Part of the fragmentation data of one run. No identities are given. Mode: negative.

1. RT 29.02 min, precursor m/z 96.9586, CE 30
78.957 41
79.956 5
96.958 100

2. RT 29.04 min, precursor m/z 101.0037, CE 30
50.273 6
71.344 9
71.543 5
101.004 100

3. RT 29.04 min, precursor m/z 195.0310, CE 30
75.007 2
89.003 4
116.998 2
130.991 7
160.840 100
193.015 2
195.030 2

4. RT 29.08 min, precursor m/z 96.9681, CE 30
72.905 3
78.957 100
79.956 9

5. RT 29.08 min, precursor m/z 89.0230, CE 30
51.001 9
59.012 10
60.992 21
63.893 10
72.992 14
89.023 100

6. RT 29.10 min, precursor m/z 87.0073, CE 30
57.748 28
73.553 25
77.779 23
83.141 29
87.008 100

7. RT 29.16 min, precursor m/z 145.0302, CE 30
87.024 25
95.935 6
101.004 22
131.835 6
138.965 5
145.030 100

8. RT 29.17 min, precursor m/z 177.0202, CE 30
78.958 7
92.995 3
100.008 12
101.004 100
113.001 4
131.015 6
132.034 3
133.029 17
134.026 2
141.867 6
146.026 33
147.030 2
158.925 3
175.004 18
177.020 8

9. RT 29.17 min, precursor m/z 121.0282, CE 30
62.865 3
66.059 3
118.733 3
121.028 100

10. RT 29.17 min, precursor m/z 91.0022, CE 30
55.531 62
72.992 100

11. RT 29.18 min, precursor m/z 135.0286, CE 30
75.007 100
110.092 40
135.030 57

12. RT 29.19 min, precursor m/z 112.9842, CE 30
68.994 100
112.984 6

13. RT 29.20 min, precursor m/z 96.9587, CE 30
71.921 1
78.957 42
79.956 3
96.958 100

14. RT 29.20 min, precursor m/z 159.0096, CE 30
75.007 1
92.962 1
97.064 1
100.008 5
101.004 15
102.987 1
114.987 1
116.002 1
130.982 6
134.848 1
159.010 100

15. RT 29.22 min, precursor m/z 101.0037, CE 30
58.250 6
71.344 14
74.743 6
101.004 100

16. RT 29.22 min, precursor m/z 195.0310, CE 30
89.003 4
116.999 3
130.991 5
160.840 100
190.999 3

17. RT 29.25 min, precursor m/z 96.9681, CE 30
78.957 100
79.956 10

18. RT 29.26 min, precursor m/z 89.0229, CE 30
59.012 8
60.992 11
64.901 7
71.012 8
72.992 9
89.023 100

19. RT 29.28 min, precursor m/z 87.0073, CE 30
57.422 22
61.720 19
72.214 21
72.632 27
74.193 22
87.008 100

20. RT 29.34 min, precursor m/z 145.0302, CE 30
72.096 4
87.025 22
101.003 24
145.030 100

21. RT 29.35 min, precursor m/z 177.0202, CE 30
78.957 7
92.995 3
100.008 14
101.004 100
116.998 2
131.015 7
133.029 20
134.026 3
141.867 7
146.026 35
147.029 3
175.004 19
177.020 8

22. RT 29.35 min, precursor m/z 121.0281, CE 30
69.440 4
70.795 3
72.651 3
83.955 3
98.886 3
100.416 3
103.748 3
121.028 100

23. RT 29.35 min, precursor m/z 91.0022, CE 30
67.224 74
72.903 100
78.724 74
81.100 74

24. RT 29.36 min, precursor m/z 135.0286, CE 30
53.451 35
60.391 32
64.224 36
75.007 99
108.762 36
135.028 100

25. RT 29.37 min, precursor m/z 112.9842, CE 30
68.994 100
112.984 6

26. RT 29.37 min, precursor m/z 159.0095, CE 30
65.993 1
97.064 1
100.007 4
101.004 16
102.987 1
114.987 2
116.002 1
130.983 4
159.010 100

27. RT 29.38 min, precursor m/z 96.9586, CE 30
72.904 1
78.957 43
79.956 3
96.958 100

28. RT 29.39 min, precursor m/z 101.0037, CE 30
51.475 7
64.034 8
66.570 10
71.342 16
71.875 7
81.578 8
101.004 100

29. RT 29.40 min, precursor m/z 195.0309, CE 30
75.007 2
89.003 6
116.998 3
130.991 6
160.840 100
193.015 3
195.030 3

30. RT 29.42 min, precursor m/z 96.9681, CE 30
78.957 100
79.956 8

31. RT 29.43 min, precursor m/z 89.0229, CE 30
60.992 17
72.992 10
89.023 100

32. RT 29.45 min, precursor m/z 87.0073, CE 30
63.468 23
69.356 25
73.172 23
79.460 28
84.981 26
87.008 100

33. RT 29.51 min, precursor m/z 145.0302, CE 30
87.024 18
96.981 5
101.004 21
145.030 100

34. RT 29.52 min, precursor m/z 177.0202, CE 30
78.957 5
92.994 3
100.007 11
101.004 100
113.001 4
131.014 7
133.030 17
134.025 2
141.867 5
146.026 33
175.004 17
177.020 10

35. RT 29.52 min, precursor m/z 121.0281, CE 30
51.218 3
83.474 3
98.314 3
121.028 100

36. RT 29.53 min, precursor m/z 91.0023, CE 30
52.752 63
71.396 100

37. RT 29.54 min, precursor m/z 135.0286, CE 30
75.007 70
87.008 48
88.056 45
135.030 100

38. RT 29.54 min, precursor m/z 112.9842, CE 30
68.994 100
112.985 5

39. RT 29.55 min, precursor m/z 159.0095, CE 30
59.012 1
86.992 1
97.064 1
100.007 5
101.004 17
115.019 2
130.982 5
141.867 1
159.010 100

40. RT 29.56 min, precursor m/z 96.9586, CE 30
78.957 41
79.956 3
96.958 100

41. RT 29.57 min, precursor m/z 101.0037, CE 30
57.033 6
62.022 6
67.027 5
78.110 5
78.905 7
101.004 100

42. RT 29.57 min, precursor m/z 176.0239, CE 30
72.992 7
75.007 5
78.957 5
92.994 3
100.008 28
101.004 100
118.965 5
130.018 2
131.014 8
132.034 5
133.029 12
145.029 10
146.026 65
146.959 35
174.009 5

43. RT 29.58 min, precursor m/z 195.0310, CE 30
61.009 2
89.004 6
116.999 2
130.991 8
160.840 100
190.999 2

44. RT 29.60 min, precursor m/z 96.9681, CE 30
72.904 2
78.957 100
79.956 8

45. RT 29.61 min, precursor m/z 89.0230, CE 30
59.012 11
60.992 13
72.992 12
77.935 7
89.023 100

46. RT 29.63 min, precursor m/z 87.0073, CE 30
54.653 22
56.654 23
72.631 32
87.008 100

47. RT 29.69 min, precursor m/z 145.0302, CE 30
60.793 6
71.220 13
72.313 6
74.213 6
74.621 5
87.024 21
101.004 19
109.335 7
126.296 7
145.030 100

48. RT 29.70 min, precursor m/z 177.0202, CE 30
57.997 2
78.958 6
92.994 4
100.008 11
101.004 100
113.001 4
131.015 8
133.029 17
134.025 3
141.867 8
146.026 35
158.925 3
175.004 19
177.019 7

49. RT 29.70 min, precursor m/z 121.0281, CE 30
52.009 3
58.993 4
70.902 7
87.981 3
102.083 3
121.028 100

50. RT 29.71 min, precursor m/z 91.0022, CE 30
70.696 32
71.398 100
72.992 41

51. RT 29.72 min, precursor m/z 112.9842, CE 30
68.994 100
112.985 5

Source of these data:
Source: Homo sapiens
MS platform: Agilent 6545 QTOF
Extract: 80% methanol
Strain: MDA-MB-231
Genotype: KDM2B knockdown (shKDM2B)
Material: breast cancer cells
Sample: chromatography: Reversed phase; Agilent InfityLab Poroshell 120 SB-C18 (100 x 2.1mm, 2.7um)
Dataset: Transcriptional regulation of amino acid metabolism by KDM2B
